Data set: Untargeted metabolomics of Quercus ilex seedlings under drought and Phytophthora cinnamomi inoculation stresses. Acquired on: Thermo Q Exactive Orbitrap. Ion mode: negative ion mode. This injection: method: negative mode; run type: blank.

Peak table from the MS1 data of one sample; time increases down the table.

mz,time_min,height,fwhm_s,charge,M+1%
161.045,3.32,6.4e5,503,-,-
129.056,3.33,2.9e5,75,-,-
273.827,3.33,1.5e5,14,-,-
89.024,3.34,1.1e6,2,-,-
99.009,3.36,1.5e5,4,-,-
113.555,3.37,7.6e5,4,-,-
383.832,3.37,1.6e5,44,-,-
112.420,3.38,7.5e5,2,-,-
89.024,3.39,1.1e6,4,1,6
102.957,3.39,7.8e5,3,-,-
113.025,3.39,2.3e5,4,-,-
112.999,3.39,2.0e5,5,-,-
112.946,3.40,2.8e5,4,-,-
102.957,3.42,8.6e5,3,-,-
89.024,3.43,1.1e6,2,-,-
113.984,3.43,1.7e5,9,-,-
309.871,3.43,1.5e5,3,-,-
75.009,3.45,7.0e5,4,-,-
96.960,3.45,1.3e6,7,-,-
89.024,3.45,1.1e6,3,-,-
102.933,3.45,1.5e5,5,-,-
113.556,3.46,4.7e5,2,-,-
99.009,3.46,1.9e5,3,-,-
113.011,3.47,1.7e5,5,-,-
112.419,3.48,3.4e5,1,-,-
112.421,3.49,8.4e5,4,-,-
113.554,3.50,8.8e5,3,-,-
99.009,3.50,1.9e5,5,-,-
89.024,3.51,1.1e6,2,-,-
274.887,3.52,3.2e5,162,-,-
113.553,3.52,3.6e5,2,-,-
112.419,3.54,8.6e5,1,-,-
75.009,3.57,7.2e5,6,-,-
87.009,3.57,6.8e5,8,-,-
100.933,3.59,1.3e6,65,-,-
89.024,3.60,1.2e6,2,-,-
112.420,3.60,8.0e5,4,-,-
99.009,3.60,2.0e5,3,-,-
113.555,3.61,1.0e6,3,-,-
97.422,3.61,1.5e5,7,-,-
112.421,3.62,9.9e5,2,-,-
113.554,3.62,7.0e5,5,-,-
75.009,3.64,6.6e5,1,-,-
112.422,3.64,3.8e5,1,-,-
112.989,3.65,2.3e6,6,-,-
112.419,3.66,7.9e5,2,-,-
113.555,3.66,7.4e5,3,-,-
96.966,3.66,3.5e5,8,-,-
89.024,3.66,1.2e6,7,-,-
113.025,3.67,4.0e5,2,-,-
341.850,3.67,1.8e5,18,-,-
99.925,3.68,2.0e5,53,-,-
113.554,3.69,6.0e5,2,-,-
87.009,3.71,7.2e5,29,-,-
113.559,3.71,1.5e5,4,-,-
89.024,3.74,1.1e6,2,-,-
96.960,3.75,1.1e6,4,-,-
113.554,3.75,6.6e5,3,-,-
112.421,3.75,6.4e5,2,-,-
112.989,3.76,2.6e6,8,-,-
112.418,3.76,4.9e5,2,-,-
145.050,3.77,3.0e5,22,-,-
146.938,3.78,1.3e6,279,-,-
89.024,3.82,1.0e6,4,-,-
112.419,3.83,3.3e5,3,-,-
113.558,3.85,2.2e5,5,-,-
113.555,3.85,7.6e5,2,-,-
113.013,3.85,1.4e5,2,-,-
100.933,3.86,1.5e6,16,-,-
110.976,3.86,1.1e6,40,-,-
112.946,3.86,3.0e5,1,-,-
78.959,3.87,3.8e6,2,-,-
112.421,3.87,4.7e5,4,-,-
113.553,3.88,3.2e5,5,-,-
89.024,3.88,1.1e6,3,-,-
289.071,3.88,2.2e5,5,-,-
113.556,3.90,4.4e5,4,-,-
113.024,3.92,4.4e5,3,-,-
112.419,3.94,5.8e5,1,-,-
113.555,3.94,5.5e5,3,-,-
112.420,3.95,6.2e5,4,-,-
75.009,3.96,6.8e5,6,-,-
132.868,3.97,1.3e6,134,-,-
101.941,3.97,1.6e5,12,-,-
112.947,3.99,2.6e5,2,-,-
96.960,3.99,9.8e5,4,-,-
100.933,4.00,1.7e6,8,-,-
78.959,4.00,3.6e6,3,-,-
113.024,4.00,4.8e5,2,-,-
112.995,4.00,3.8e5,2,-,-
112.945,4.00,2.8e5,2,-,-
113.012,4.01,1.9e5,5,-,-
75.009,4.02,6.8e5,2,-,-
112.419,4.03,5.0e5,2,-,-
78.959,4.04,3.8e6,2,-,-
89.024,4.04,1.1e6,3,-,-
113.556,4.04,7.8e5,2,-,-
112.420,4.05,7.7e5,4,-,-
113.556,4.05,6.3e5,2,-,-
113.554,4.07,6.0e5,3,-,-
